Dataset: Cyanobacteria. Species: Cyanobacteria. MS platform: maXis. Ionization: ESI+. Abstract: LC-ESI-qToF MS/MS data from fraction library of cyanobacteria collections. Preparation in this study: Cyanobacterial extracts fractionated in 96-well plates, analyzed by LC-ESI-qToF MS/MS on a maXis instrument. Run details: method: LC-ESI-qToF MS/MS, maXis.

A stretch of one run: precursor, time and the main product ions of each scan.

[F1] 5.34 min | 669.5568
M/Z & height [%] \\
237.1254 & 44.4 \\
243.0974 & 44.4 \\
293.2171 & 64.4 \\
294.2046 & 46.7 \\
309.1046 & 52.2 \\
341.2015 & 50.0 \\
371.1628 & 100.0 \\
375.2125 & 48.9 \\
394.8451 & 47.8 \\
397.2367 & 45.5 \\
398.2486 & 56.7 \\
399.2141 & 51.1 \\
444.1544 & 47.8 \\
504.8849 & 58.9 \\
521.2216 & 46.7 \\
561.2540 & 83.3 \\
575.2418 & 45.5 \\
621.1875 & 45.5 \\
625.1935 & 52.2 \\
652.0193 & 45.5 \\
653.3017 & 70.0 \\
667.3194 & 56.7 \\

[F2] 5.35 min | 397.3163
M/Z & height [%] \\
95.9397 & 8.2 \\
116.0709 & 6.9 \\
129.0674 & 6.7 \\
164.9941 & 10.5 \\
211.1261 & 6.0 \\
227.0654 & 6.7 \\
269.0968 & 7.8 \\
301.0994 & 6.3 \\
301.2075 & 8.3 \\
302.2551 & 6.3 \\
307.1523 & 7.0 \\
319.1806 & 6.1 \\
319.2244 & 100.0 \\
320.2274 & 27.2 \\
321.2366 & 6.9 \\
335.1948 & 7.3 \\
335.6568 & 7.9 \\
350.2027 & 8.2 \\
367.1396 & 8.6 \\
369.1439 & 7.5 \\
373.1956 & 6.1 \\
377.2811 & 6.4 \\

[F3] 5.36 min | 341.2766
M/Z & height [%] \\
114.8951 & 36.8 \\
133.0882 & 40.2 \\
140.0023 & 35.0 \\
149.1181 & 40.2 \\
165.0890 & 41.0 \\
185.1307 & 35.9 \\
188.9347 & 42.7 \\
196.0845 & 37.6 \\
242.2808 & 38.5 \\
247.1130 & 38.5 \\
251.1643 & 37.6 \\
259.1222 & 40.2 \\
281.1458 & 36.8 \\
283.2147 & 45.3 \\
284.9283 & 35.0 \\
293.2029 & 40.2 \\
295.1585 & 63.2 \\
319.2548 & 35.0 \\
323.1932 & 100.0 \\
324.1976 & 56.4 \\
325.2140 & 52.1 \\
328.1756 & 36.8 \\

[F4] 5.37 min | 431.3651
M/Z & height [%] \\
156.0610 & 41.0 \\
169.0487 & 100.0 \\
173.1354 & 41.0 \\
195.0939 & 45.0 \\
196.0455 & 53.0 \\
208.9838 & 50.0 \\
224.0997 & 76.0 \\
225.1014 & 48.0 \\
226.9458 & 42.0 \\
246.1537 & 42.0 \\
261.2115 & 55.0 \\
273.1301 & 42.0 \\
315.2431 & 46.0 \\
323.1897 & 41.0 \\
326.6815 & 59.0 \\
327.1168 & 47.0 \\
335.1873 & 46.0 \\
350.1532 & 85.0 \\
410.1294 & 56.0 \\
428.2771 & 64.0 \\
429.1381 & 41.0 \\
429.2542 & 45.0 \\

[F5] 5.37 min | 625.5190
M/Z & height [%] \\
214.1199 & 78.1 \\
217.0888 & 61.6 \\
254.1149 & 64.4 \\
256.9169 & 63.0 \\
259.1093 & 56.2 \\
287.1459 & 100.0 \\
301.2156 & 90.4 \\
333.1468 & 58.9 \\
347.2086 & 67.1 \\
352.2691 & 60.3 \\
431.9331 & 80.8 \\
480.1206 & 69.9 \\
511.2227 & 61.6 \\
513.2781 & 57.5 \\
536.1869 & 61.6 \\
555.1400 & 61.6 \\
561.1332 & 61.6 \\
564.1916 & 64.4 \\
576.7374 & 60.3 \\
605.1908 & 60.3 \\
609.3809 & 76.7 \\
625.5203 & 57.5 \\

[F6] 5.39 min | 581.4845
M/Z & height [%] \\
172.0510 & 68.1 \\
175.0339 & 60.9 \\
218.0755 & 68.1 \\
227.0663 & 65.2 \\
237.1266 & 66.7 \\
287.1702 & 82.6 \\
311.1802 & 100.0 \\
348.0627 & 71.0 \\
361.0779 & 86.9 \\
362.1524 & 60.9 \\
362.9252 & 85.5 \\
373.3086 & 66.7 \\
396.2039 & 88.4 \\
440.1606 & 75.3 \\
440.7786 & 73.9 \\
474.8305 & 79.7 \\
509.3811 & 62.3 \\
520.7831 & 60.9 \\
523.3835 & 66.7 \\
577.7283 & 78.3 \\
579.1526 & 63.8 \\
579.4348 & 75.3 \\

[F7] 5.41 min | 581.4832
M/Z & height [%] \\
151.1151 & 77.4 \\
155.0837 & 71.0 \\
156.0764 & 74.2 \\
163.1065 & 71.0 \\
183.0956 & 69.3 \\
191.0553 & 88.7 \\
204.9826 & 77.4 \\
209.0074 & 71.0 \\
209.0909 & 91.9 \\
249.0568 & 83.9 \\
354.2110 & 79.0 \\
368.1752 & 87.1 \\
375.0870 & 67.7 \\
442.1334 & 69.3 \\
453.1711 & 83.9 \\
493.2506 & 77.4 \\
503.1898 & 82.3 \\
524.0897 & 71.0 \\
526.1506 & 100.0 \\
544.6200 & 82.3 \\
573.3276 & 69.3 \\
581.4814 & 77.4 \\

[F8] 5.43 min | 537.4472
M/Z & height [%] \\
112.0467 & 62.3 \\
127.0392 & 88.4 \\
184.1036 & 63.7 \\
199.0904 & 100.0 \\
208.0963 & 72.5 \\
211.0284 & 60.9 \\
242.0507 & 85.5 \\
291.1318 & 60.9 \\
325.1805 & 59.4 \\
336.0590 & 59.4 \\
340.0685 & 71.0 \\
343.1244 & 62.3 \\
369.2559 & 78.2 \\
393.1205 & 65.2 \\
474.1540 & 63.7 \\
497.6964 & 63.7 \\
498.4865 & 76.8 \\
505.7665 & 86.9 \\
507.4919 & 86.9 \\
518.1161 & 66.6 \\
518.2294 & 86.9 \\
520.2606 & 76.8 \\

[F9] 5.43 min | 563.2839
M/Z & height [%] \\
91.0536 & 32.9 \\
147.0443 & 32.2 \\
153.0140 & 33.5 \\
159.0482 & 51.0 \\
165.0228 & 31.5 \\
176.0460 & 30.2 \\
183.0442 & 33.5 \\
223.0811 & 37.6 \\
277.2125 & 29.5 \\
334.0049 & 30.2 \\
334.2377 & 42.9 \\
361.0692 & 46.3 \\
363.0490 & 30.2 \\
363.1903 & 32.9 \\
465.0990 & 79.2 \\
467.1107 & 40.3 \\
482.5178 & 37.6 \\
498.5668 & 37.6 \\
517.1589 & 47.6 \\
528.1598 & 30.2 \\
545.1569 & 46.3 \\
546.1632 & 100.0 \\

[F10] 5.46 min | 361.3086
M/Z & height [%] \\
129.0745 & 24.0 \\
137.0912 & 29.2 \\
173.0700 & 27.5 \\
175.1099 & 25.7 \\
188.0115 & 28.7 \\
223.1195 & 30.4 \\
240.0301 & 32.2 \\
244.9970 & 28.7 \\
251.0477 & 30.4 \\
271.0560 & 32.7 \\
286.3004 & 30.4 \\
292.0522 & 26.3 \\
293.0494 & 24.6 \\
300.2010 & 27.5 \\
311.0708 & 60.8 \\
319.0739 & 38.0 \\
320.0722 & 44.5 \\
322.1303 & 29.2 \\
330.1214 & 27.5 \\
333.2232 & 33.3 \\
341.1992 & 27.5 \\
359.2168 & 100.0 \\

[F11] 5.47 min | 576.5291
M/Z & height [%] \\
119.0895 & 69.3 \\
169.0133 & 85.3 \\
172.0220 & 56.0 \\
173.0884 & 56.0 \\
227.0568 & 64.0 \\
269.1136 & 65.3 \\
287.1595 & 58.7 \\
322.1625 & 58.7 \\
362.9131 & 54.7 \\
396.1319 & 72.0 \\
425.1084 & 57.3 \\
439.1418 & 56.0 \\
453.0852 & 56.0 \\
473.8459 & 53.3 \\
491.2672 & 64.0 \\
520.1147 & 56.0 \\
536.5096 & 58.7 \\
551.2840 & 61.3 \\
559.3439 & 56.0 \\
560.3772 & 60.0 \\
563.1882 & 100.0 \\
573.2975 & 58.7 \\

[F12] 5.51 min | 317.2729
M/Z & height [%] \\
167.8257 & 28.3 \\
173.1383 & 33.9 \\
189.0882 & 42.5 \\
201.1574 & 28.3 \\
206.0520 & 31.5 \\
228.0806 & 33.9 \\
230.9291 & 31.5 \\
235.2487 & 27.6 \\
242.2798 & 27.6 \\
299.1887 & 29.9 \\
300.0635 & 35.4 \\
301.2116 & 36.2 \\
315.1023 & 29.9 \\
315.1603 & 26.8 \\
315.1955 & 48.0 \\
315.2238 & 100.0 \\

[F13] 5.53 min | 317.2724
M/Z & height [%] \\
121.0629 & 40.0 \\
128.0594 & 35.3 \\
145.1004 & 41.0 \\
149.0941 & 41.9 \\
157.1021 & 51.4 \\
171.8553 & 63.8 \\
183.1169 & 36.2 \\
197.1367 & 35.3 \\
203.1378 & 78.1 \\
220.1547 & 39.0 \\
229.1879 & 33.3 \\
279.2346 & 46.7 \\
284.8483 & 44.8 \\
301.2095 & 54.3 \\
315.1909 & 100.0 \\
315.2260 & 88.6 \\
317.2712 & 34.3 \\

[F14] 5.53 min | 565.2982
M/Z & height [%] \\
119.0478 & 27.8 \\
147.0408 & 69.1 \\
148.0464 & 21.1 \\
173.0206 & 32.9 \\
178.9927 & 20.1 \\
213.0518 & 21.5 \\
215.0332 & 20.1 \\
267.0877 & 22.5 \\
277.1174 & 20.1 \\
293.0396 & 25.2 \\
319.0592 & 32.5 \\
347.0560 & 32.5 \\
349.0671 & 24.2 \\
425.1036 & 23.8 \\
427.1081 & 22.5 \\
443.1125 & 99.3 \\
465.0891 & 19.5 \\
535.1748 & 22.8 \\
545.1635 & 67.8 \\
546.1603 & 39.2 \\
547.1622 & 33.9 \\
563.1703 & 100.0 \\

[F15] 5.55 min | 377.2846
M/Z & height [%] \\
135.0791 & 49.0 \\
170.9774 & 51.0 \\
181.0979 & 48.1 \\
197.9310 & 48.1 \\
202.0956 & 50.0 \\
209.1540 & 46.2 \\
241.0273 & 48.1 \\
245.0442 & 53.8 \\
245.1127 & 47.1 \\
255.1740 & 51.0 \\
262.1648 & 60.6 \\
280.1398 & 50.0 \\
281.1631 & 56.7 \\
307.0698 & 51.0 \\
316.0639 & 60.6 \\
325.0767 & 56.7 \\
334.0755 & 100.0 \\
337.1105 & 50.0 \\
343.0829 & 49.0 \\
349.1660 & 49.0 \\
355.0988 & 54.8 \\
375.2554 & 69.2 \\

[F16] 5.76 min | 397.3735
M/Z & height [%] \\
98.0337 & 35.6 \\
113.0202 & 22.8 \\
162.0654 & 15.4 \\
207.0291 & 18.9 \\
246.0408 & 26.6 \\
248.9832 & 16.3 \\
253.1755 & 25.7 \\
254.1829 & 28.5 \\
269.0216 & 19.2 \\
269.1684 & 20.5 \\
283.1911 & 27.3 \\
295.1891 & 100.0 \\
308.0873 & 16.7 \\
317.2071 & 43.6 \\
318.2096 & 22.4 \\
323.2232 & 17.0 \\
332.9464 & 15.7 \\
335.6785 & 16.0 \\
363.6783 & 18.0 \\
379.2792 & 32.1 \\
380.2848 & 47.1 \\
395.2759 & 25.7 \\

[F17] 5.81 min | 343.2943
M/Z & height [%] \\
95.1170 & 72.0 \\
109.0610 & 61.8 \\
117.0676 & 61.8 \\
160.0554 & 70.6 \\
241.2393 & 73.6 \\
252.9484 & 72.0 \\
266.1411 & 70.6 \\
274.0674 & 69.1 \\
276.9638 & 69.1 \\
299.1668 & 86.8 \\
301.0902 & 63.2 \\
315.0939 & 89.7 \\
323.1086 & 69.1 \\
325.2126 & 100.0 \\
325.6565 & 82.4 \\
326.1702 & 79.4 \\
326.2116 & 66.2 \\
327.2311 & 66.2 \\
329.1559 & 64.7 \\
335.6565 & 67.6 \\
337.1929 & 70.6 \\
341.1942 & 83.8 \\

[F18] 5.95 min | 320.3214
M/Z & height [%] \\
100.0880 & 20.7 \\
107.0857 & 18.2 \\
109.1014 & 25.2 \\
121.0693 & 18.2 \\
131.0848 & 21.5 \\
149.1276 & 19.0 \\
155.0855 & 21.1 \\
170.1037 & 21.9 \\
184.1355 & 18.2 \\
205.1270 & 22.3 \\
225.0424 & 21.1 \\
243.1160 & 21.1 \\
245.0633 & 21.5 \\
248.9112 & 19.4 \\
280.1120 & 18.6 \\
283.2008 & 20.7 \\
301.2158 & 32.2 \\
302.2101 & 36.3 \\
305.1783 & 19.0 \\
305.2048 & 28.9 \\
317.2077 & 100.0 \\
318.2093 & 69.8 \\

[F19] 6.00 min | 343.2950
M/Z & height [%] \\
128.0567 & 50.0 \\
140.1503 & 64.0 \\
145.0255 & 66.3 \\
161.1296 & 54.7 \\
166.0385 & 52.3 \\
207.0320 & 64.0 \\
209.0179 & 57.0 \\
215.1024 & 62.8 \\
229.1568 & 59.3 \\
231.1672 & 51.2 \\
254.9938 & 52.3 \\
263.1181 & 59.3 \\
280.0420 & 51.2 \\
301.0029 & 68.6 \\
303.2347 & 54.7 \\
311.0806 & 59.3 \\
313.0665 & 60.5 \\
313.1792 & 61.6 \\
320.0836 & 94.2 \\
325.2114 & 81.4 \\
341.2062 & 94.2 \\
341.2679 & 100.0 \\

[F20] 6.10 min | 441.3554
M/Z & height [%] \\
133.1019 & 92.9 \\
199.0742 & 64.3 \\
203.1076 & 76.8 \\
235.1048 & 67.9 \\
286.8795 & 66.0 \\
288.0332 & 75.0 \\
305.1160 & 69.6 \\
327.0230 & 82.2 \\
341.1695 & 85.7 \\
343.1201 & 66.0 \\
345.2685 & 78.6 \\
351.1421 & 78.6 \\
357.1705 & 73.2 \\
373.2307 & 62.5 \\
379.1776 & 64.3 \\
384.0166 & 66.0 \\
399.1549 & 80.3 \\
414.0066 & 73.2 \\
425.1040 & 100.0 \\
438.3204 & 62.5 \\

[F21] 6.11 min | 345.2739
M/Z & height [%] \\
107.0551 & 34.2 \\
133.1021 & 31.2 \\
151.1148 & 27.7 \\
162.0355 & 34.7 \\
170.0263 & 26.2 \\
202.0104 & 25.7 \\
220.0128 & 25.3 \\
241.0239 & 26.7 \\
256.0663 & 24.7 \\
257.0607 & 31.2 \\
264.1656 & 30.2 \\
273.0547 & 32.7 \\
297.0996 & 29.2 \\
298.1775 & 24.7 \\
303.0659 & 25.3 \\
311.0760 & 52.0 \\
320.0796 & 100.0 \\
321.0728 & 25.3 \\
329.0836 & 33.7 \\
330.0854 & 30.7 \\
340.9568 & 25.3 \\
343.1530 & 29.7 \\

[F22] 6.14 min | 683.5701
M/Z & height [%] \\
187.0829 & 66.1 \\
202.1353 & 67.7 \\
228.1020 & 69.3 \\
264.1694 & 83.1 \\
271.1452 & 63.1 \\
279.1418 & 90.8 \\
340.1828 & 69.3 \\
343.1840 & 67.7 \\
361.1689 & 84.6 \\
361.2369 & 80.0 \\
363.1757 & 81.5 \\
365.1159 & 67.7 \\
389.1820 & 72.3 \\
399.2437 & 83.1 \\
416.8225 & 64.6 \\
419.1819 & 70.8 \\
430.8682 & 72.3 \\
464.6624 & 92.3 \\
489.8187 & 67.7 \\
503.1273 & 69.3 \\
577.1263 & 67.7 \\
598.3496 & 100.0 \\

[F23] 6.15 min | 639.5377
M/Z & height [%] \\
119.0486 & 85.5 \\
147.1160 & 66.1 \\
167.0150 & 62.9 \\
215.1356 & 71.0 \\
260.2324 & 83.9 \\
298.1713 & 69.4 \\
317.2036 & 79.0 \\
318.2718 & 79.0 \\
320.1131 & 66.1 \\
320.2484 & 67.8 \\
369.0615 & 88.7 \\
379.7100 & 83.9 \\
455.6991 & 83.9 \\
491.1538 & 100.0 \\
498.1190 & 77.4 \\
511.1568 & 71.0 \\
518.6062 & 85.5 \\
523.1564 & 64.5 \\
529.0756 & 98.4 \\
544.1702 & 71.0 \\
559.0583 & 79.0 \\
568.5117 & 93.5 \\

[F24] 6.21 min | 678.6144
M/Z & height [%] \\
159.1139 & 72.9 \\
189.0942 & 76.3 \\
241.1947 & 66.1 \\
244.1267 & 69.5 \\
246.1080 & 66.1 \\
251.1055 & 67.8 \\
263.1424 & 81.4 \\
279.1521 & 72.9 \\
291.2311 & 69.5 \\
309.0400 & 79.6 \\
309.1205 & 77.9 \\
365.1392 & 66.1 \\
383.2040 & 71.2 \\
419.2273 & 69.5 \\
442.8204 & 79.6 \\
462.4824 & 89.9 \\
507.7847 & 100.0 \\
539.7797 & 89.9 \\
637.8699 & 66.1 \\
655.8035 & 94.9 \\
661.4921 & 69.5 \\
676.3433 & 89.9 \\

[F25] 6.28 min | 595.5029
M/Z & height [%] \\
107.8800 & 22.7 \\
207.0867 & 22.7 \\
220.1157 & 22.7 \\
251.0979 & 23.6 \\
319.1088 & 27.6 \\
323.7249 & 24.6 \\
331.1775 & 25.1 \\
337.0689 & 37.4 \\
338.0804 & 37.4 \\
418.1218 & 26.1 \\
423.0633 & 23.1 \\
426.0684 & 29.5 \\
509.2729 & 74.9 \\
520.5090 & 24.6 \\
541.1461 & 23.1 \\
555.8617 & 24.1 \\
571.4642 & 27.1 \\
575.1669 & 77.3 \\
575.9440 & 24.1 \\
579.1429 & 24.1 \\
588.3632 & 28.1 \\
593.1785 & 100.0 \\

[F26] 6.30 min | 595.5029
M/Z & height [%] \\
105.0694 & 17.6 \\
191.0822 & 14.4 \\
237.0553 & 15.6 \\
237.0913 & 25.4 \\
301.1738 & 15.3 \\
323.7177 & 15.3 \\
332.1669 & 15.0 \\
338.0724 & 17.9 \\
405.1040 & 15.9 \\
467.1111 & 22.8 \\
480.2513 & 15.6 \\
495.1082 & 52.5 \\
496.1064 & 28.5 \\
530.7044 & 15.9 \\
542.2068 & 16.7 \\
566.2018 & 17.0 \\
575.1688 & 100.0 \\
576.1641 & 32.9 \\
577.1906 & 15.3 \\
592.2503 & 29.1 \\
593.1810 & 90.5 \\
593.3403 & 23.1 \\

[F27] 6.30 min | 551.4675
M/Z & height [%] \\
154.0862 & 73.2 \\
155.0733 & 78.6 \\
158.9877 & 73.2 \\
186.0821 & 76.8 \\
271.1541 & 76.8 \\
288.9322 & 84.0 \\
311.1478 & 78.6 \\
328.9654 & 82.2 \\
395.0987 & 85.7 \\
395.2016 & 73.2 \\
418.1343 & 75.0 \\
420.2526 & 80.3 \\
456.1225 & 78.6 \\
465.2456 & 80.3 \\
465.3517 & 92.9 \\
480.9797 & 91.1 \\
492.1581 & 82.2 \\
499.5928 & 78.6 \\
510.1031 & 75.0 \\
519.0260 & 100.0 \\
528.7352 & 75.0 \\
539.2042 & 80.3 \\

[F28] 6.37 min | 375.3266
M/Z & height [%] \\
111.0424 & 63.6 \\
148.1433 & 65.2 \\
220.0958 & 66.7 \\
231.1410 & 83.3 \\
233.1600 & 68.2 \\
236.0919 & 100.0 \\
255.0743 & 72.8 \\
274.0819 & 77.3 \\
288.9397 & 65.2 \\
289.1460 & 66.7 \\
290.1111 & 89.4 \\
292.1956 & 65.2 \\
299.1648 & 86.4 \\
304.1896 & 68.2 \\
307.1290 & 81.8 \\
315.1625 & 65.2 \\
332.2185 & 81.8 \\
332.8970 & 65.2 \\
359.1823 & 69.7 \\
365.1422 & 65.2 \\
372.2291 & 71.2 \\
373.2355 & 87.9 \\

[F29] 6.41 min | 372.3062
M/Z & height [%] \\
85.8742 & 17.7 \\
98.1019 & 12.2 \\
121.0640 & 13.1 \\
134.8550 & 18.3 \\
155.0540 & 14.2 \\
160.0337 & 13.4 \\
161.0976 & 11.9 \\
163.9920 & 15.1 \\
172.1321 & 12.2 \\
200.1281 & 100.0 \\
201.1326 & 26.7 \\
227.1236 & 17.4 \\
228.1591 & 12.5 \\
235.1250 & 14.2 \\
236.9213 & 12.2 \\
278.2284 & 11.6 \\
302.8795 & 13.1 \\
313.1350 & 17.7 \\
314.0970 & 16.3 \\
325.0267 & 14.5 \\
331.2585 & 12.8 \\
339.1634 & 12.5 \\

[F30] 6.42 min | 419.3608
M/Z & height [%] \\
109.0907 & 53.3 \\
131.0741 & 50.0 \\
133.1001 & 50.0 \\
179.1034 & 100.0 \\
221.0652 & 45.7 \\
234.8159 & 54.4 \\
260.1329 & 51.1 \\
283.9058 & 54.4 \\
308.0261 & 45.7 \\
323.0747 & 46.8 \\
331.2621 & 45.7 \\
341.1964 & 50.0 \\
342.1122 & 48.9 \\
347.8551 & 47.9 \\
350.8996 & 45.7 \\
378.2342 & 47.9 \\
385.2305 & 47.9 \\
391.7219 & 52.2 \\
401.2699 & 45.7 \\
402.2750 & 48.9 \\
406.1833 & 50.0 \\
417.3232 & 45.7 \\

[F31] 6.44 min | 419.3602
M/Z & height [%] \\
113.0453 & 70.3 \\
133.1023 & 79.7 \\
142.0607 & 58.1 \\
177.1250 & 64.9 \\
207.0988 & 54.1 \\
211.1501 & 52.7 \\
221.1124 & 64.9 \\
223.0962 & 62.2 \\
246.1294 & 100.0 \\
293.1269 & 66.2 \\
321.2068 & 58.1 \\
323.2283 & 52.7 \\
327.2292 & 66.2 \\
335.1226 & 59.5 \\
335.2285 & 54.1 \\
337.2166 & 55.4 \\
339.2328 & 63.5 \\
383.2851 & 62.2 \\
385.2353 & 87.8 \\
390.3170 & 68.9 \\
417.2002 & 64.9 \\
417.2570 & 68.9 \\

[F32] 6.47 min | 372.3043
M/Z & height [%] \\
121.0650 & 22.4 \\
146.1063 & 21.9 \\
163.0097 & 27.1 \\
168.9127 & 19.3 \\
198.2165 & 19.8 \\
200.1252 & 100.0 \\
201.1039 & 20.8 \\
201.1331 & 18.2 \\
227.1308 & 26.6 \\
243.2192 & 20.3 \\
249.0973 & 18.2 \\
258.1915 & 23.4 \\
259.0650 & 25.0 \\
303.8911 & 18.8 \\
324.8039 & 29.2 \\
351.1540 & 18.2 \\
370.2564 & 13.0 \\

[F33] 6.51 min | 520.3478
M/Z & height [%] \\
139.0063 & 62.5 \\
161.1229 & 65.3 \\
165.1278 & 77.7 \\
173.1333 & 62.5 \\
203.1125 & 76.3 \\
234.1030 & 70.8 \\
246.0234 & 73.6 \\
255.1190 & 70.8 \\
278.0791 & 61.1 \\
282.0348 & 91.6 \\
346.0613 & 65.3 \\
418.1926 & 70.8 \\
472.1249 & 62.5 \\
474.1225 & 62.5 \\
479.1242 & 63.9 \\
481.9811 & 81.9 \\
483.1569 & 70.8 \\
486.1398 & 62.5 \\
489.1187 & 100.0 \\
497.1603 & 62.5 \\
509.9834 & 66.6 \\
517.3743 & 81.9 \\

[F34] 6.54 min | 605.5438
M/Z & height [%] \\
125.0602 & 83.6 \\
147.0412 & 65.6 \\
183.1199 & 77.1 \\
209.1312 & 68.9 \\
211.8852 & 80.3 \\
221.1067 & 88.5 \\
245.0351 & 85.3 \\
254.1380 & 70.5 \\
295.0633 & 67.2 \\
331.2222 & 67.2 \\
345.0516 & 72.1 \\
366.1889 & 73.8 \\
404.8451 & 88.5 \\
463.1154 & 100.0 \\
473.1588 & 80.3 \\
479.1068 & 85.3 \\
505.1646 & 80.3 \\
533.2624 & 67.2 \\
562.6207 & 77.1 \\
575.2684 & 70.5 \\
602.2448 & 78.7 \\
603.4661 & 80.3 \\

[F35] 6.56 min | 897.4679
M/Z & height [%] \\
234.1426 & 12.8 \\
257.0836 & 12.2 \\
302.1771 & 14.1 \\
329.1145 & 12.0 \\
363.1943 & 12.0 \\
453.2772 & 12.0 \\
466.3281 & 14.4 \\
492.8752 & 19.0 \\
507.2717 & 13.3 \\
515.1639 & 13.0 \\
691.1913 & 17.9 \\
692.2065 & 21.2 \\
756.0671 & 18.7 \\
799.2155 & 15.2 \\
835.2740 & 19.6 \\
851.2961 & 12.2 \\
868.8834 & 12.8 \\
879.2725 & 63.9 \\
880.2814 & 66.3 \\
881.2769 & 16.0 \\
883.2352 & 13.9 \\
895.2747 & 100.0 \\

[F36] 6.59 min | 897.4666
M/Z & height [%] \\
165.0921 & 12.7 \\
237.0961 & 11.6 \\
300.1124 & 12.2 \\
344.1358 & 12.2 \\
349.1925 & 11.3 \\
357.1457 & 13.0 \\
531.1007 & 11.0 \\
571.1404 & 11.0 \\
628.2227 & 14.7 \\
635.2590 & 14.2 \\
761.0543 & 11.6 \\
762.9711 & 12.7 \\
800.7393 & 13.3 \\
834.2050 & 11.9 \\
856.2672 & 13.3 \\
879.2823 & 37.7 \\
880.2748 & 41.9 \\
881.2778 & 17.0 \\
882.2660 & 11.9 \\
882.4906 & 12.5 \\
895.2737 & 100.0 \\
895.5660 & 15.0 \\

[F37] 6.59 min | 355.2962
M/Z & height [%] \\
147.1137 & 57.1 \\
165.0896 & 65.7 \\
174.1350 & 58.5 \\
179.0875 & 77.1 \\
187.1456 & 64.3 \\
190.9757 & 65.7 \\
204.8887 & 57.1 \\
243.2156 & 72.8 \\
249.8897 & 68.6 \\
261.2178 & 100.0 \\
267.1629 & 55.7 \\
277.1874 & 75.7 \\
281.2502 & 60.0 \\
288.9232 & 64.3 \\
289.1870 & 68.6 \\
291.9070 & 64.3 \\
293.2207 & 77.1 \\
295.1523 & 58.5 \\
339.2368 & 70.0 \\
353.2047 & 75.7 \\
353.2631 & 64.3 \\
353.2981 & 64.3 \\

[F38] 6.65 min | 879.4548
M/Z & height [%] \\
128.9576 & 67.0 \\
136.9847 & 60.0 \\
193.0852 & 52.9 \\
207.0793 & 55.3 \\
449.3131 & 60.0 \\
556.1746 & 69.4 \\
647.3223 & 60.0 \\
719.1630 & 54.1 \\
729.0467 & 54.1 \\
755.2440 & 55.3 \\
759.2012 & 57.7 \\
760.2241 & 55.3 \\
799.2004 & 83.6 \\
800.2092 & 60.0 \\
821.6453 & 56.5 \\
861.2642 & 85.9 \\
875.2884 & 71.8 \\
876.2452 & 100.0 \\
876.3218 & 89.4 \\
876.4849 & 54.1 \\
877.2723 & 94.1 \\
877.5219 & 60.0 \\

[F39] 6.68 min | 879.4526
M/Z & height [%] \\
107.0517 & 49.0 \\
123.0419 & 46.1 \\
165.0570 & 44.1 \\
174.0621 & 49.0 \\
226.9524 & 43.1 \\
252.1225 & 49.0 \\
267.1444 & 54.9 \\
292.0407 & 44.1 \\
301.1830 & 45.1 \\
328.1024 & 45.1 \\
517.1098 & 53.9 \\
528.2773 & 44.1 \\
555.6318 & 48.1 \\
709.2374 & 44.1 \\
757.2142 & 53.0 \\
796.2613 & 42.2 \\
800.2323 & 59.8 \\
818.2574 & 42.2 \\
857.2791 & 59.8 \\
868.7463 & 42.2 \\
875.2385 & 52.0 \\
877.2560 & 100.0 \\

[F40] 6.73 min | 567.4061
M/Z & height [%] \\
168.0951 & 32.5 \\
194.0770 & 28.7 \\
217.0790 & 31.2 \\
232.0842 & 30.6 \\
243.0378 & 33.8 \\
268.0529 & 33.8 \\
292.2315 & 31.2 \\
294.9521 & 28.0 \\
362.9203 & 29.9 \\
395.7709 & 36.3 \\
421.2350 & 60.5 \\
479.2382 & 29.9 \\
481.2581 & 28.0 \\
489.1743 & 28.0 \\
494.2673 & 100.0 \\
495.2613 & 45.9 \\
522.9727 & 28.0 \\
549.4121 & 30.6 \\
552.2072 & 29.3 \\
555.6840 & 28.7 \\
564.8773 & 30.6 \\
565.3687 & 82.2 \\

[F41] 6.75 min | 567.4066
M/Z & height [%] \\
154.8815 & 15.0 \\
160.0472 & 15.3 \\
226.9509 & 16.5 \\
291.9902 & 19.3 \\
407.2296 & 17.7 \\
413.2296 & 16.1 \\
421.2352 & 27.6 \\
422.2496 & 24.0 \\
424.1855 & 15.3 \\
435.2490 & 16.5 \\
465.2186 & 29.5 \\
466.2234 & 16.1 \\
475.0765 & 23.6 \\
479.2434 & 100.0 \\
491.5757 & 15.7 \\
494.2643 & 37.4 \\
507.2761 & 24.8 \\
532.6362 & 17.7 \\
551.2186 & 17.7 \\
553.2573 & 15.0 \\
565.2410 & 15.0 \\
565.3612 & 62.6 \\

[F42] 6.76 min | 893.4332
M/Z & height [%] \\
131.0498 & 45.9 \\
147.0450 & 47.7 \\
326.1057 & 44.9 \\
408.1007 & 42.2 \\
482.0931 & 38.5 \\
576.1359 & 45.9 \\
582.1835 & 39.5 \\
596.1796 & 38.5 \\
602.1826 & 40.4 \\
642.1565 & 44.0 \\
699.3430 & 39.5 \\
775.2100 & 59.6 \\
776.2220 & 40.4 \\
805.1130 & 54.2 \\
812.9796 & 47.7 \\
815.9893 & 44.0 \\
859.2963 & 54.2 \\
873.2820 & 40.4 \\
877.2589 & 82.6 \\
878.2593 & 43.1 \\
879.2838 & 100.0 \\
884.7606 & 42.2 \\

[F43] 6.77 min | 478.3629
M/Z & height [%] \\
147.0732 & 14.2 \\
156.1368 & 15.5 \\
164.1046 & 19.6 \\
165.0912 & 19.9 \\
205.0833 & 14.2 \\
349.0453 & 15.1 \\
366.9182 & 16.1 \\
371.1724 & 15.1 \\
415.9029 & 18.0 \\
419.2002 & 14.8 \\
419.9175 & 17.4 \\
427.2023 & 16.1 \\
435.1015 & 18.0 \\
442.2926 & 100.0 \\
443.2978 & 45.7 \\
447.2670 & 14.8 \\
453.7835 & 14.2 \\
465.1193 & 17.4 \\
475.2997 & 15.8 \\
475.8005 & 15.5 \\
476.2823 & 16.4 \\
476.3562 & 14.2 \\

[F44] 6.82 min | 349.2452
M/Z & height [%] \\
95.0830 & 57.0 \\
126.1019 & 45.2 \\
132.0833 & 46.2 \\
146.1167 & 40.8 \\
151.1133 & 47.3 \\
159.1168 & 49.4 \\
162.0365 & 60.2 \\
165.0926 & 55.9 \\
174.1093 & 52.7 \\
197.0259 & 43.0 \\
270.3080 & 62.4 \\
271.3329 & 60.2 \\
278.9035 & 55.9 \\
283.1596 & 50.5 \\
301.1670 & 84.9 \\
315.2558 & 46.2 \\
329.2131 & 65.5 \\
331.1832 & 48.4 \\
333.2757 & 73.1 \\
335.3025 & 67.7 \\
347.1442 & 47.3 \\
347.2602 & 100.0 \\

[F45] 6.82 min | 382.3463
M/Z & height [%] \\
109.0973 & 50.6 \\
121.0985 & 66.3 \\
171.1109 & 68.9 \\
210.1152 & 62.3 \\
216.0683 & 76.6 \\
218.7969 & 57.2 \\
219.0972 & 59.7 \\
243.2076 & 49.4 \\
256.9888 & 61.1 \\
270.3179 & 100.0 \\
296.9299 & 48.0 \\
301.0826 & 48.0 \\
301.1759 & 54.6 \\
309.1982 & 46.8 \\
313.7737 & 46.8 \\
319.6730 & 70.1 \\
331.1075 & 61.1 \\
340.0299 & 61.1 \\
341.1866 & 53.2 \\
349.2791 & 49.4 \\
366.2359 & 66.3 \\
380.2466 & 57.2 \\

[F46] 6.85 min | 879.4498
M/Z & height [%] \\
237.0966 & 22.2 \\
238.0473 & 23.7 \\
300.2855 & 21.7 \\
336.1335 & 23.7 \\
443.0975 & 21.7 \\
485.2555 & 26.3 \\
523.2399 & 24.8 \\
624.6386 & 24.8 \\
636.2439 & 22.2 \\
648.2498 & 22.2 \\
657.2118 & 25.8 \\
661.1401 & 25.8 \\
729.2033 & 36.9 \\
738.4794 & 21.7 \\
754.7841 & 21.7 \\
757.1990 & 27.3 \\
758.1935 & 21.7 \\
760.2110 & 47.5 \\
786.2306 & 22.7 \\
858.2812 & 26.3 \\
875.2970 & 30.8 \\
877.2614 & 100.0 \\

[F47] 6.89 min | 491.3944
M/Z & height [%] \\
261.0458 & 35.8 \\
265.0603 & 35.2 \\
284.1215 & 33.5 \\
288.9189 & 49.4 \\
291.1433 & 27.8 \\
298.0760 & 36.3 \\
303.0397 & 38.1 \\
346.0735 & 32.4 \\
354.0623 & 31.2 \\
365.1474 & 30.1 \\
397.1486 & 31.2 \\
448.1268 & 40.9 \\
457.1330 & 96.6 \\
465.1189 & 46.6 \\
465.1639 & 27.8 \\
466.1374 & 100.0 \\
467.1348 & 47.7 \\
468.1195 & 47.7 \\
469.1307 & 27.8 \\
477.1345 & 27.8 \\
478.1413 & 28.4 \\
488.2581 & 29.0 \\

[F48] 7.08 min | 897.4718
M/Z & height [%] \\
315.2397 & 13.1 \\
319.2444 & 13.1 \\
483.2038 & 12.8 \\
485.3405 & 13.8 \\
487.2580 & 15.7 \\
617.4109 & 14.1 \\
684.5569 & 15.1 \\
801.2381 & 12.8 \\
819.1514 & 19.0 \\
828.0019 & 13.8 \\
834.2141 & 15.4 \\
835.3466 & 12.8 \\
872.2744 & 14.1 \\
876.7579 & 16.7 \\
877.2499 & 13.8 \\
879.2754 & 56.4 \\
880.2864 & 29.5 \\
881.2813 & 14.8 \\
885.4103 & 13.1 \\
885.7537 & 13.8 \\
893.2783 & 13.8 \\
895.2682 & 100.0 \\

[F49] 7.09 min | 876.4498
M/Z & height [%] \\
109.0302 & 34.6 \\
131.0532 & 42.8 \\
203.1404 & 38.4 \\
226.9531 & 60.2 \\
229.1032 & 34.6 \\
233.0898 & 33.8 \\
514.2236 & 33.8 \\
641.0525 & 36.8 \\
675.8184 & 39.8 \\
713.2335 & 35.3 \\
717.2101 & 33.8 \\
727.3093 & 38.4 \\
759.2338 & 57.1 \\
822.2745 & 43.6 \\
835.2143 & 34.6 \\
839.2838 & 60.9 \\
841.3059 & 34.6 \\
855.2770 & 90.2 \\
857.3016 & 37.6 \\
870.2775 & 35.3 \\
873.2801 & 100.0 \\
874.3167 & 35.3 \\

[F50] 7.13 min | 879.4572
M/Z & height [%] \\
213.0942 & 11.5 \\
271.0529 & 13.2 \\
273.1304 & 13.0 \\
309.0984 & 12.0 \\
358.1418 & 12.0 \\
587.1950 & 11.5 \\
668.1746 & 12.5 \\
702.6035 & 13.5 \\
736.1794 & 12.5 \\
759.2115 & 59.3 \\
760.2219 & 16.0 \\
799.2166 & 52.7 \\
800.2110 & 27.3 \\
801.2330 & 15.7 \\
833.1686 & 12.3 \\
839.0140 & 11.8 \\
861.2799 & 21.7 \\
862.2523 & 18.3 \\
870.2543 & 12.0 \\
876.7740 & 20.0 \\
877.2590 & 100.0 \\
877.7635 & 21.2 \\

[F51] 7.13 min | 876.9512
M/Z & height [%] \\
52.9472 & 38.4 \\
447.8954 & 33.8 \\
469.2102 & 34.4 \\
611.1580 & 35.1 \\
680.1548 & 40.4 \\
701.1960 & 35.1 \\
729.2565 & 45.0 \\
735.2206 & 38.4 \\
741.2075 & 39.7 \\
757.1974 & 41.7 \\
759.2172 & 100.0 \\
760.2230 & 41.1 \\
799.2233 & 64.9 \\
800.2123 & 35.1 \\
815.1722 & 35.8 \\
821.2673 & 45.7 \\
839.2751 & 45.0 \\
840.2808 & 63.6 \\
851.2525 & 35.1 \\
862.2686 & 37.7 \\
869.1570 & 34.4 \\
873.3621 & 47.0 \\

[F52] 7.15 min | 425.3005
M/Z & height [%] \\
133.1022 & 33.8 \\
171.1231 & 38.3 \\
200.1175 & 27.0 \\
220.9289 & 39.8 \\
237.1784 & 28.6 \\
279.0684 & 29.3 \\
283.2353 & 32.3 \\
288.1723 & 27.8 \\
290.1754 & 31.6 \\
295.1483 & 27.0 \\
299.1629 & 32.3 \\
311.2555 & 100.0 \\
312.2550 & 31.6 \\
336.6904 & 29.3 \\
347.1759 & 27.8 \\
365.1956 & 31.6 \\
368.3199 & 33.1 \\
381.3221 & 40.6 \\
386.1768 & 35.3 \\
402.7096 & 34.6 \\
408.2627 & 27.8 \\
413.0689 & 33.8 \\

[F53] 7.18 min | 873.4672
M/Z & height [%] \\
357.0999 & 42.1 \\
359.1671 & 38.1 \\
419.1937 & 38.9 \\
473.1366 & 38.9 \\
735.2328 & 64.3 \\
738.2454 & 51.6 \\
738.2980 & 38.1 \\
758.2047 & 42.8 \\
759.2111 & 54.8 \\
760.2189 & 50.0 \\
799.2134 & 40.5 \\
821.7341 & 45.2 \\
837.2748 & 54.0 \\
839.2864 & 49.2 \\
840.2885 & 50.8 \\
851.3646 & 37.3 \\
855.2855 & 92.9 \\
856.2950 & 48.4 \\
857.2870 & 100.0 \\
859.2470 & 44.4 \\
869.4219 & 37.3 \\
871.2844 & 38.9 \\

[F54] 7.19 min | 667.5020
M/Z & height [%] \\
129.0521 & 40.0 \\
237.0896 & 52.2 \\
311.2597 & 62.6 \\
313.1595 & 46.1 \\
376.3182 & 80.0 \\
377.2711 & 83.5 \\
380.2760 & 52.2 \\
445.2429 & 43.5 \\
517.2186 & 67.8 \\
533.2160 & 67.0 \\
546.1396 & 52.2 \\
571.1987 & 42.6 \\
573.7800 & 43.5 \\
589.2433 & 100.0 \\
590.2476 & 93.9 \\
617.2354 & 52.2 \\
649.2436 & 53.1 \\
649.2778 & 41.7 \\
650.2727 & 59.2 \\
664.4590 & 86.1 \\
665.4639 & 51.3 \\
665.9196 & 44.3 \\

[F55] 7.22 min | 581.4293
M/Z & height [%] \\
135.0446 & 23.4 \\
158.9588 & 30.6 \\
247.1420 & 20.6 \\
299.9749 & 21.0 \\
326.1685 & 21.4 \\
385.1809 & 21.0 \\
385.3683 & 24.2 \\
398.6755 & 19.0 \\
407.2224 & 17.5 \\
417.7330 & 19.4 \\
421.2386 & 40.9 \\
433.1263 & 17.5 \\
465.2267 & 17.8 \\
479.2467 & 24.6 \\
485.2710 & 20.6 \\
493.2693 & 18.3 \\
494.2678 & 82.1 \\
495.2620 & 31.7 \\
523.1610 & 21.8 \\
553.2791 & 100.0 \\
553.6989 & 19.4 \\
577.3320 & 18.3 \\

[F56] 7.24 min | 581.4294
M/Z & height [%] \\
142.0491 & 16.9 \\
222.1555 & 19.2 \\
264.1346 & 16.9 \\
280.1304 & 17.2 \\
403.1140 & 16.2 \\
407.2195 & 25.3 \\
419.2375 & 15.9 \\
420.2138 & 16.6 \\
421.2376 & 80.1 \\
422.2460 & 19.9 \\
436.2621 & 33.1 \\
451.2086 & 15.9 \\
476.2513 & 20.6 \\
479.2446 & 25.0 \\
483.9845 & 16.2 \\
493.2570 & 20.6 \\
494.2679 & 100.0 \\
495.2688 & 29.0 \\
508.2857 & 16.9 \\
525.1478 & 17.9 \\
553.2791 & 62.8 \\
554.2739 & 16.2 \\

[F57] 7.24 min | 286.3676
M/Z & height [%] \\
91.0558 & 43.0 \\
175.1475 & 40.2 \\
182.0474 & 37.4 \\
211.0609 & 43.9 \\
215.9070 & 37.4 \\
219.9074 & 33.6 \\
231.1021 & 33.6 \\
235.2005 & 46.7 \\
244.2605 & 33.6 \\
268.2928 & 47.7 \\
269.2780 & 34.6 \\
284.2925 & 72.0 \\
284.3336 & 100.0 \\

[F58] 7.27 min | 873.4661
M/Z & height [%] \\
119.0488 & 72.1 \\
147.0447 & 40.2 \\
207.0850 & 46.7 \\
213.0544 & 46.7 \\
307.1438 & 36.9 \\
405.2302 & 39.3 \\
413.1034 & 100.0 \\
417.1849 & 37.7 \\
453.1093 & 36.9 \\
503.1149 & 47.5 \\
509.1354 & 37.7 \\
561.5131 & 43.5 \\
621.2312 & 41.8 \\
666.1883 & 39.3 \\
685.1899 & 40.2 \\
687.1757 & 45.9 \\
718.2033 & 40.2 \\
792.5131 & 37.7 \\
793.2639 & 45.9 \\
799.1982 & 38.5 \\
816.1735 & 37.7 \\
828.4406 & 45.9 \\

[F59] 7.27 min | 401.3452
M/Z & height [%] \\
121.0621 & 51.6 \\
191.1052 & 60.2 \\
200.9522 & 41.9 \\
220.0757 & 49.5 \\
243.2168 & 45.2 \\
260.1270 & 68.8 \\
269.2324 & 44.1 \\
288.2374 & 53.8 \\
302.2398 & 37.6 \\
311.2863 & 45.2 \\
348.7246 & 45.2 \\
349.1930 & 55.9 \\
362.0814 & 45.2 \\
399.1809 & 54.8 \\
399.2179 & 46.2 \\
399.3015 & 100.0 \\

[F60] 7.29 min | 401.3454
M/Z & height [%] \\
98.9750 & 38.0 \\
105.9323 & 49.1 \\
129.0140 & 35.2 \\
177.1238 & 35.2 \\
234.0983 & 93.5 \\
240.1514 & 34.2 \\
248.8970 & 43.5 \\
249.1325 & 32.4 \\
274.1912 & 36.1 \\
287.8523 & 34.2 \\
294.1586 & 33.3 \\
303.1587 & 37.0 \\
341.6602 & 42.6 \\
343.2176 & 43.5 \\
353.1937 & 37.0 \\
360.7498 & 38.0 \\
391.1241 & 34.2 \\
398.2828 & 36.1 \\
399.2560 & 34.2 \\
399.3045 & 100.0 \\
